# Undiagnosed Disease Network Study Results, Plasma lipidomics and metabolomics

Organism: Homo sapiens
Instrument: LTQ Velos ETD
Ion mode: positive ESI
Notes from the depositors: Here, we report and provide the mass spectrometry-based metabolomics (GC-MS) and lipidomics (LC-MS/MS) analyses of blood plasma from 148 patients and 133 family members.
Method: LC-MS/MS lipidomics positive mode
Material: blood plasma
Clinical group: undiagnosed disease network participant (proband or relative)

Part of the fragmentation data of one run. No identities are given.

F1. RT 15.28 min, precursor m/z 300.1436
mass|I(rel)
283.1191|1.000
282.1283|0.561
242.0811|0.188
188.0797|0.175
254.1763|0.142
179.1393|0.142
182.9666|0.134
184.9624|0.127
265.0149|0.121
240.0874|0.115
212.1165|0.110
168.0653|0.104
241.2211|0.098
236.9948|0.094
151.8786|0.093
245.1100|0.091
216.2296|0.088
269.2080|0.088

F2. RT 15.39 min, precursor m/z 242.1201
mass|I(rel)
224.1782|1.000
181.9394|0.811
225.0986|0.775
200.0848|0.468
183.1028|0.222
168.0689|0.220
196.0773|0.204
123.0477|0.183
169.1479|0.154
112.9366|0.121
214.0983|0.119
85.0715|0.114
172.1579|0.106
207.1689|0.101
142.1774|0.100
122.0620|0.092
128.1173|0.091
197.1105|0.090

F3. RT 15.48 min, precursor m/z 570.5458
mass|I(rel)
272.2552|1.000
225.1252|0.458
254.2380|0.191
328.3134|0.156
496.4588|0.125
553.3555|0.124
271.2622|0.082
134.9890|0.081
149.1520|0.058
552.3480|0.050
122.9870|0.046
207.1171|0.046
371.1710|0.046
514.5256|0.044
137.0342|0.042
151.0632|0.041
121.0186|0.037
158.1159|0.033

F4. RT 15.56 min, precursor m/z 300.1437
mass|I(rel)
283.1092|1.000
282.0903|0.646
245.1172|0.201
239.9272|0.200
265.2358|0.165
242.0248|0.135
175.0952|0.118
226.2561|0.102
196.1652|0.099
254.1862|0.095
227.2077|0.094
255.2547|0.086
210.1338|0.081
256.1240|0.075
169.9678|0.062
116.0109|0.060
258.1828|0.051
126.9257|0.047

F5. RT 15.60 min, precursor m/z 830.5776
mass|I(rel)
645.2908|1.000
685.4243|0.494
812.6535|0.483
183.9780|0.355
674.4875|0.272
743.4183|0.236
784.5352|0.230
745.5353|0.174
813.6575|0.172
684.4698|0.142
605.3710|0.129
686.4011|0.116
694.8790|0.115
756.5812|0.099
604.2817|0.095
730.4924|0.090
772.4987|0.081
570.5065|0.080

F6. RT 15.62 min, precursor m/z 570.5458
mass|I(rel)
272.2654|1.000
225.1485|0.485
514.2288|0.336
254.2383|0.200
496.5012|0.128
135.0035|0.115
553.4496|0.096
207.1464|0.071
149.1162|0.062
513.2738|0.056
123.0709|0.056
153.0403|0.046
137.0637|0.039
163.1159|0.038
371.2534|0.038
158.1925|0.037
121.0090|0.036
552.3579|0.034

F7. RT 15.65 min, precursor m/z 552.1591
mass|I(rel)
281.0511|1.000
299.0615|0.694
415.0366|0.595
149.0448|0.292
503.1071|0.182
341.0175|0.142
221.0844|0.100
359.0285|0.094
147.0656|0.091
237.0794|0.078
344.9761|0.071
163.0603|0.067
326.9646|0.052
239.0950|0.034
167.0553|0.027
355.0692|0.025
297.0458|0.021

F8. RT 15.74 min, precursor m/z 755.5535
mass|I(rel)
184.0731|1.000
570.5469|0.809
185.0768|0.114
272.2964|0.060
225.2209|0.053
299.2572|0.039
359.3285|0.038
346.3322|0.033
95.0853|0.031
135.1168|0.021
124.9998|0.021
109.1011|0.021

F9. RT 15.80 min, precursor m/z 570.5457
mass|I(rel)
272.2616|1.000
225.1254|0.459
254.2410|0.221
328.2751|0.145
496.4715|0.122
134.9814|0.097
553.4225|0.094
514.3163|0.076
149.0284|0.063
122.9670|0.059
137.0225|0.051
371.1703|0.049
121.0828|0.046
207.1243|0.042
151.0353|0.040
163.1627|0.035
552.4706|0.031
153.1149|0.029

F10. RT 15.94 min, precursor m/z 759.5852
mass|I(rel)
759.5862|1.000
701.4937|0.601
700.6354|0.396
742.5693|0.300
741.6345|0.278
699.6036|0.229
729.7207|0.200
570.5316|0.196
504.1165|0.186
638.2628|0.137
573.6145|0.133
697.5582|0.130
281.9733|0.107
430.0386|0.101
672.5573|0.099
710.1595|0.099
281.0012|0.088
640.4696|0.086

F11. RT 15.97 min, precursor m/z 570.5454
mass|I(rel)
272.2281|1.000
225.1112|0.475
254.2111|0.233
328.2681|0.190
496.4890|0.148
271.2746|0.091
135.0697|0.083
207.1743|0.066
122.9884|0.058
148.9708|0.056
151.0709|0.053
137.0816|0.045
153.0623|0.032
172.2155|0.030
163.1434|0.029
158.1628|0.029
121.1227|0.029
144.1212|0.026

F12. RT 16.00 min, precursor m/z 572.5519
mass|I(rel)
273.2805|1.000
272.2824|0.867
225.1402|0.459
226.1963|0.329
255.2571|0.222
497.5024|0.201
254.2639|0.201
329.3251|0.166
328.3086|0.138
135.0380|0.117
274.2828|0.112
136.0337|0.085
149.0771|0.073
123.0093|0.065
137.0321|0.059
498.5127|0.058
121.0182|0.052
150.0573|0.050

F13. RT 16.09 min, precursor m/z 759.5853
mass|I(rel)
741.5505|1.000
700.5773|0.705
697.5281|0.597
699.5236|0.577
281.0771|0.520
742.5314|0.410
701.4001|0.390
504.1010|0.318
576.2795|0.268
503.1558|0.264
505.1106|0.239
723.5384|0.222
282.0465|0.214
655.4249|0.201
430.0345|0.198
615.2020|0.196
431.1479|0.194
698.2765|0.193

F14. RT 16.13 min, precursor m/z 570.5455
mass|I(rel)
272.2959|1.000
225.1653|0.426
254.2828|0.204
328.3131|0.152
496.5731|0.132
553.4457|0.125
207.2079|0.085
135.0974|0.078
121.0221|0.058
123.0705|0.055
163.0901|0.055
273.2906|0.054
149.1844|0.053
371.1883|0.045
151.0970|0.042
153.1107|0.041
552.5627|0.040
137.0531|0.036

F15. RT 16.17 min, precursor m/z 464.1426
mass|I(rel)
343.0149|1.000
361.0255|0.629
431.0864|0.266
149.0449|0.231
342.0164|0.176
341.0171|0.152
359.0277|0.119
360.0288|0.098
147.0651|0.074
151.0408|0.060
326.9861|0.039
225.0479|0.034
108.1216|0.027
184.8406|0.025

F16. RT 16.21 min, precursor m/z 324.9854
mass|I(rel)
307.2514|1.000
306.2649|0.518
265.0083|0.163
136.9450|0.126
261.1938|0.106
181.1501|0.105
282.2118|0.100
267.1011|0.092
123.1259|0.072
283.9871|0.065
154.9915|0.056
261.9407|0.055
193.0443|0.052
278.1652|0.050
162.0709|0.049
139.0521|0.047
225.1807|0.045
239.9962|0.042

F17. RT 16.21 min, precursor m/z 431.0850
mass|I(rel)
342.9591|1.000
340.9677|0.199
341.9901|0.167
360.9631|0.134
360.0960|0.031
358.9524|0.029

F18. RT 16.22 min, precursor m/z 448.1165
mass|I(rel)
344.0152|1.000
362.0259|0.672
343.0151|0.480
361.0255|0.316
149.0447|0.292
342.0171|0.181
360.0294|0.129
150.0436|0.125
341.0086|0.114
151.0413|0.088
149.0227|0.080
147.0658|0.076
327.9825|0.056
440.4124|0.049
366.6617|0.044
273.7307|0.042
421.0706|0.039
126.9417|0.039

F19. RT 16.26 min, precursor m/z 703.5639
mass|I(rel)
183.9964|1.000
184.9757|0.274
685.4899|0.130
185.9644|0.093
684.4905|0.046

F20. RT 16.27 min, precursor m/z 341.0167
mass|I(rel)
324.9367|1.000
323.2295|0.039
326.9745|0.032
209.0714|0.027
325.8702|0.020
137.1079|0.020

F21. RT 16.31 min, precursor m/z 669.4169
mass|I(rel)
499.2397|1.000
555.3036|0.682
544.4689|0.145
488.0245|0.106
243.2334|0.105
108.0324|0.099
335.2154|0.098
177.0451|0.094
383.1848|0.094
95.9586|0.089

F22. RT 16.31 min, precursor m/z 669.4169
mass|I(rel)
669.4224|1.000
611.2905|0.662
545.5021|0.227
544.4518|0.185
652.4129|0.089
613.2339|0.084
651.4525|0.084
634.7413|0.061
633.3090|0.049
660.8357|0.047
469.3203|0.039
539.2317|0.037
609.2521|0.034
441.1254|0.034
564.3469|0.033
654.2636|0.033
535.3715|0.032
357.1263|0.030

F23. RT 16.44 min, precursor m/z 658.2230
mass|I(rel)
237.0791|1.000
239.0756|0.419
238.0796|0.309
163.0602|0.067
311.0978|0.052
313.0950|0.045
312.0984|0.023

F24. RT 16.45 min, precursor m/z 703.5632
mass|I(rel)
184.0254|1.000
185.0434|0.312
685.5424|0.171
186.0341|0.130
684.5717|0.020

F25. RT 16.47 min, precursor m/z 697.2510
mass|I(rel)
638.3781|1.000
516.5021|0.385
517.4450|0.365
534.5805|0.147
679.4973|0.132
535.4759|0.077
680.3196|0.052
678.5588|0.046
653.0997|0.044
505.5280|0.043
514.5240|0.039
479.3011|0.035
561.2111|0.035
555.4198|0.033
624.8027|0.032
208.0591|0.032
641.4202|0.032
499.4887|0.029

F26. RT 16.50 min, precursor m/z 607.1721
mass|I(rel)
163.0603|1.000
237.0792|0.579
281.0509|0.301
311.0976|0.238
299.0613|0.206
181.0710|0.185
149.0447|0.183
225.0426|0.165
221.0841|0.088
341.0171|0.067
207.0320|0.064
355.0693|0.053
147.0654|0.049
385.1172|0.043
297.0453|0.042
241.0375|0.040
359.0280|0.039
415.0367|0.037

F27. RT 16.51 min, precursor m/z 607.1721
mass|I(rel)
236.9808|1.000
311.0102|0.850
162.9471|0.767
384.9903|0.766
132.9017|0.091
148.8926|0.068
281.0374|0.067
181.0550|0.044
551.3040|0.040
429.0629|0.038
206.9708|0.036
354.9885|0.032
222.9884|0.022
503.0651|0.020

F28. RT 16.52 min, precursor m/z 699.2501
mass|I(rel)
639.5660|1.000
681.6863|0.386
625.4249|0.302
673.0896|0.285
640.5037|0.234
578.5236|0.219
509.2475|0.215
680.6776|0.199
379.2889|0.198
551.2601|0.192
682.5756|0.191
518.3725|0.164
564.2327|0.161
321.2162|0.161
638.6425|0.151
447.0793|0.149
655.7300|0.144
433.3477|0.141

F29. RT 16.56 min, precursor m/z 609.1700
mass|I(rel)
163.0603|1.000
237.0791|0.545
165.0569|0.258
239.0753|0.242
181.0709|0.207
281.0510|0.204
149.0447|0.193
283.0478|0.190
225.0426|0.180
299.0617|0.160
311.0971|0.147
313.0947|0.135
164.0601|0.126
238.0800|0.125
301.0593|0.101
221.0842|0.099
282.0507|0.082
300.0626|0.074

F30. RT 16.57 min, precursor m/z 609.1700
mass|I(rel)
237.0624|1.000
163.0141|0.904
387.1058|0.673
313.1108|0.598
311.1238|0.585
239.1283|0.447
385.1108|0.408
386.1047|0.310
238.1001|0.303
312.1590|0.295
165.0332|0.285
163.9762|0.274
591.4872|0.162
590.4954|0.113
133.0007|0.100
431.1690|0.065
149.0877|0.065
281.2379|0.060

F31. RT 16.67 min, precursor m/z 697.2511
mass|I(rel)
514.4590|1.000
638.4515|0.378
146.9816|0.197
262.2528|0.121
309.2791|0.074
443.2339|0.068
268.7664|0.056
366.4508|0.054
171.1394|0.051
439.4858|0.047
506.0387|0.040
136.9060|0.039
269.0601|0.036
356.3188|0.036
357.8210|0.035

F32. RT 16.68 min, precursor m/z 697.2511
mass|I(rel)
638.4149|1.000
679.5005|0.191
680.5182|0.126
678.8094|0.068
517.4749|0.061
516.3309|0.054
612.0989|0.046
514.5819|0.034
649.5174|0.032
443.3578|0.031
311.3696|0.030
637.1500|0.027
639.3226|0.027
598.5209|0.027
534.5427|0.024
623.4581|0.024
686.2333|0.022
629.4509|0.021

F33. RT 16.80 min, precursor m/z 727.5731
mass|I(rel)
183.9785|1.000
709.4624|0.144

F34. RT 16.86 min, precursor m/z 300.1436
mass|I(rel)
283.0740|1.000
282.0448|0.412
258.2994|0.160
168.0115|0.156
155.1664|0.142
254.2299|0.106
268.2629|0.101
230.1873|0.082
265.2558|0.079
240.1866|0.064
264.2664|0.062
174.1136|0.054
140.1844|0.047
114.0289|0.047
207.1925|0.044
244.0572|0.038
167.0533|0.037
214.1947|0.036

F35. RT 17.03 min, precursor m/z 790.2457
mass|I(rel)
184.0731|1.000
355.0699|0.366
237.0793|0.322
341.0172|0.203
281.0511|0.172
285.0094|0.149
359.0284|0.136
299.0610|0.096
266.9984|0.072
149.0449|0.064
223.0637|0.056
429.0888|0.045
124.9997|0.044
225.0426|0.037
415.0366|0.027
147.0655|0.022

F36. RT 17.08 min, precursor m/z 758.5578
mass|I(rel)
184.0347|1.000
185.0284|0.284
186.0048|0.105

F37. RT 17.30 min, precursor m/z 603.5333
mass|I(rel)
603.5410|1.000
319.2772|0.894
263.2283|0.710
267.2523|0.323
529.5731|0.246
245.1985|0.169
175.0926|0.158
249.2385|0.152
149.0648|0.100
161.1179|0.100
189.1420|0.100
341.3370|0.083
301.2986|0.083
135.0850|0.080
547.5219|0.078
177.2154|0.070
585.5660|0.067
163.1648|0.065

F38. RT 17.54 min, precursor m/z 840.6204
mass|I(rel)
782.4559|1.000
655.5199|0.138
781.4047|0.120
804.5510|0.053
822.7218|0.038
805.5400|0.027
502.2819|0.027
780.3611|0.024
657.3200|0.021

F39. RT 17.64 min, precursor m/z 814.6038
mass|I(rel)
184.0732|1.000
629.5446|0.235
502.3290|0.163
796.5749|0.098
342.3075|0.075
797.5808|0.056
341.3073|0.055
503.3358|0.041
343.3139|0.041
91.0544|0.040
109.1008|0.033
104.1053|0.027
125.0000|0.027
651.4149|0.026
612.4353|0.025
608.7827|0.024
117.0724|0.023
670.9578|0.021

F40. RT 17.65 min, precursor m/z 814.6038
mass|I(rel)
629.4680|1.000
756.4717|0.296
628.5812|0.157
673.4954|0.102
627.4279|0.089
796.5662|0.087
797.4506|0.059
755.4576|0.054
183.9423|0.048
779.3040|0.038
754.4510|0.037
502.3310|0.033
674.3943|0.027
795.7701|0.021

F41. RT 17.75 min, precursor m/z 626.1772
mass|I(rel)
355.0695|1.000
237.0792|0.229
221.0842|0.173
281.0509|0.149
299.0615|0.093
415.0367|0.091
400.9841|0.089
285.0095|0.072
163.0604|0.069
371.0645|0.066
149.0447|0.057
239.0948|0.048
266.9987|0.038
489.0555|0.038
418.9945|0.028
429.0882|0.020

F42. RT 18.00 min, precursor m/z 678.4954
mass|I(rel)
537.4783|1.000
184.0731|0.206
536.4752|0.148
535.4725|0.103
209.1904|0.042
95.0853|0.041
121.1014|0.035
109.1009|0.032
135.1166|0.029
210.1936|0.024
254.2560|0.023
253.2514|0.021

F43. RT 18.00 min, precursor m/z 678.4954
mass|I(rel)
537.3792|1.000
536.4454|0.157
535.4264|0.116

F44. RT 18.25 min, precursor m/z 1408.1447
mass|I(rel)
704.5491|1.000
703.5679|0.932
887.6248|0.789
886.6725|0.472
705.5104|0.223
888.6071|0.186
886.0477|0.072
718.5394|0.044
686.5868|0.037
717.5190|0.033
685.5563|0.030

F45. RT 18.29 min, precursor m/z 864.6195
mass|I(rel)
806.5226|1.000
846.7024|0.609
522.5092|0.198
520.4854|0.097
703.5696|0.090
521.4698|0.063
846.0527|0.042
539.6408|0.039
684.7307|0.020

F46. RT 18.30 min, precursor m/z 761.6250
mass|I(rel)
743.5453|1.000
184.0627|0.940
703.4343|0.825
633.9603|0.780
599.4115|0.365
478.2742|0.259
732.9622|0.233
621.6144|0.219
523.2809|0.177
521.2567|0.150
719.3625|0.141
725.5934|0.130
503.3165|0.129
732.2229|0.126
551.2116|0.112
489.1995|0.111
702.4966|0.108
505.0672|0.094

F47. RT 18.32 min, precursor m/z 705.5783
mass|I(rel)
184.0731|1.000
185.0768|0.259
186.0775|0.109
124.9997|0.034

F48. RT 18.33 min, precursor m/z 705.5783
mass|I(rel)
183.9726|1.000
184.9864|0.285
687.4921|0.130
185.9498|0.101
686.5297|0.042

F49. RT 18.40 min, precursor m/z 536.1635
mass|I(rel)
281.0511|1.000
299.0616|0.663
415.0368|0.542
149.0448|0.493
341.0177|0.161
147.0656|0.158
344.9763|0.154
221.0844|0.141
326.9656|0.125
223.0637|0.110
359.0286|0.106
167.0554|0.055
239.0951|0.039
225.0428|0.034
503.1073|0.033
355.0695|0.031

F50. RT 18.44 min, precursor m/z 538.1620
mass|I(rel)
283.0482|1.000
417.0346|0.961
281.0510|0.916
149.0448|0.768
301.0588|0.660
299.0615|0.567
282.0515|0.402
300.0620|0.280
147.0655|0.258
343.0153|0.240
346.9738|0.220
151.0415|0.200
328.9629|0.173
221.0843|0.164
361.0262|0.148
416.0369|0.128
223.0663|0.126
415.0354|0.123

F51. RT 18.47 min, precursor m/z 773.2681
mass|I(rel)
184.0731|1.000
185.0769|0.239
186.0773|0.107
272.1590|0.027
124.9992|0.025
362.0126|0.022
751.6796|0.021
529.8083|0.021
291.0667|0.021
126.0281|0.020

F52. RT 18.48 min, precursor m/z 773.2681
mass|I(rel)
184.0844|1.000
713.6409|0.327
185.0515|0.296
186.0639|0.292
714.5605|0.201
755.9200|0.164
388.3311|0.156
754.7438|0.147
712.8242|0.058
652.6974|0.057
459.3563|0.044
756.7023|0.036
284.0758|0.034
415.3063|0.028
187.0023|0.026
464.3381|0.025
527.3478|0.023
649.4955|0.022

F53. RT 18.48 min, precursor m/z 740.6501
mass|I(rel)
183.9744|1.000
184.9839|0.249
710.6443|0.208
722.5377|0.156
185.9848|0.099
711.5029|0.029
599.4878|0.024
555.5180|0.024
520.5156|0.023
721.8405|0.022

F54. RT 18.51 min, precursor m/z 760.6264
mass|I(rel)
577.5620|1.000
701.5551|0.416
146.9817|0.114
184.0731|0.089
760.6287|0.030
537.5703|0.028
555.5807|0.024

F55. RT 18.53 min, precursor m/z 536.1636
mass|I(rel)
281.0509|1.000
299.0613|0.664
415.0364|0.536
149.0447|0.491
147.0655|0.156
344.9761|0.153
341.0172|0.152
221.0841|0.131
326.9655|0.125
359.0282|0.108
223.0636|0.106
167.0554|0.052
503.1065|0.040
239.0951|0.038
225.0429|0.035
355.0692|0.023

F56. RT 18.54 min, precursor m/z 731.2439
mass|I(rel)
184.0730|1.000
237.0792|0.414
185.0768|0.150
238.0793|0.142
311.0973|0.029

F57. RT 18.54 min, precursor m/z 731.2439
mass|I(rel)
682.1006|1.000
183.9924|0.688
185.0049|0.125
681.1589|0.101
237.0418|0.093
712.5337|0.092
238.0872|0.042

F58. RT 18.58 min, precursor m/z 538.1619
mass|I(rel)
283.0479|1.000
417.0346|0.920
281.0508|0.890
149.0447|0.738
301.0587|0.667
299.0611|0.564
282.0511|0.360
300.0619|0.244
343.0145|0.226
147.0655|0.219
151.0414|0.202
346.9729|0.200
221.0839|0.177
416.0373|0.163
328.9626|0.162
361.0271|0.159
415.0363|0.153
223.0647|0.128

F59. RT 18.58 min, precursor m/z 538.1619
mass|I(rel)
521.0663|1.000
505.0946|0.390
283.0917|0.113
281.0829|0.083
282.0565|0.051
504.2954|0.050
301.0254|0.027

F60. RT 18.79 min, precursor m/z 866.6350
mass|I(rel)
808.6250|1.000
817.3134|0.100
816.5513|0.075
355.1236|0.067
830.8535|0.056
806.7181|0.046
357.0711|0.043
429.0495|0.029
371.1339|0.027
579.0875|0.025
356.0461|0.025
504.1345|0.024
681.5730|0.022
430.9815|0.021

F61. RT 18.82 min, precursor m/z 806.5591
mass|I(rel)
622.4889|1.000
623.4918|0.725
184.0733|0.687
146.9818|0.441
746.4813|0.337
747.4854|0.334
621.4857|0.182
806.5622|0.159
600.5076|0.131
601.5100|0.103
313.2739|0.034
147.9849|0.031
490.2417|0.030
314.2768|0.029
745.4764|0.026

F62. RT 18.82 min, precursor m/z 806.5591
mass|I(rel)
746.5325|1.000
747.4332|0.448
622.4963|0.171
745.7500|0.143
623.4714|0.076
184.0381|0.046
621.4832|0.026

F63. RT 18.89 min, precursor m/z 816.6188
mass|I(rel)
758.5946|1.000
631.5701|0.186
675.4257|0.141
757.5448|0.048
687.4190|0.023
805.5560|0.022
799.5696|0.021

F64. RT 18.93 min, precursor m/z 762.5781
mass|I(rel)
184.0732|1.000
186.0776|0.469
185.0768|0.428
187.0813|0.102
124.9998|0.036

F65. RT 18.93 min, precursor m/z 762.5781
mass|I(rel)
184.0335|1.000
185.0151|0.530
186.0191|0.519
187.0214|0.153
188.0827|0.027
498.4324|0.022

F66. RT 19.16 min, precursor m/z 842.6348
mass|I(rel)
184.0731|1.000
659.5006|0.723
146.9817|0.231
783.4910|0.122
637.5159|0.121
619.1108|0.040
253.2506|0.039
672.5732|0.038
404.3470|0.038
101.0762|0.038
614.3435|0.036
711.7273|0.036
349.0748|0.035
316.3599|0.034
431.3147|0.034
368.2954|0.034
219.9899|0.034
429.5274|0.034

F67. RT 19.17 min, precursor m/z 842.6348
mass|I(rel)
783.4125|1.000
784.5232|0.647
659.5590|0.183
184.0778|0.048
657.6299|0.046

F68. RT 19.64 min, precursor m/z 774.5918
mass|I(rel)
183.9861|1.000
184.9669|0.254
390.1666|0.124
650.4650|0.101
185.9559|0.082
715.4586|0.052
649.6015|0.043
385.2265|0.038
756.4967|0.021

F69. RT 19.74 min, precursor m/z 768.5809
mass|I(rel)
183.9469|1.000
184.9425|0.229
709.4539|0.109
627.3581|0.104
185.9391|0.088
527.2683|0.066
528.2468|0.046
585.3882|0.026
587.5178|0.023
481.3366|0.021
526.3224|0.020

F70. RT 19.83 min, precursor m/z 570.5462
mass|I(rel)
570.5405|1.000
272.3209|0.972
225.1532|0.490
254.2634|0.228
553.4896|0.183
496.5270|0.181
328.2776|0.154
135.1322|0.097
122.9927|0.083
271.3342|0.081
137.1215|0.074
371.3329|0.072
552.4927|0.062
273.2805|0.053
121.0582|0.044
158.1497|0.041
163.1552|0.039
151.1227|0.037

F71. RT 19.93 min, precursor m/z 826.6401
mass|I(rel)
768.5725|1.000
767.4524|0.550
641.6039|0.316
462.3272|0.250
808.5800|0.215
741.4823|0.175
796.4750|0.150
529.5146|0.142
810.5750|0.138
794.5919|0.134
795.5125|0.127
737.9216|0.125
684.3892|0.118
807.1218|0.117
184.0292|0.105
791.6823|0.103
464.2847|0.099
448.3411|0.097

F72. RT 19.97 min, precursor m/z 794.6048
mass|I(rel)
184.0074|1.000
735.4382|0.458
611.4633|0.109
734.5809|0.031

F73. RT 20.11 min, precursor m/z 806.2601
mass|I(rel)
237.0793|1.000
238.0798|0.275
239.0758|0.263
184.0732|0.112
311.0981|0.059
623.5016|0.036
223.0639|0.029
163.0603|0.028
313.0958|0.025
312.0987|0.021

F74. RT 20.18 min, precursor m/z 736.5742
mass|I(rel)
184.0731|1.000
185.0767|0.244
186.0774|0.101
124.9997|0.031
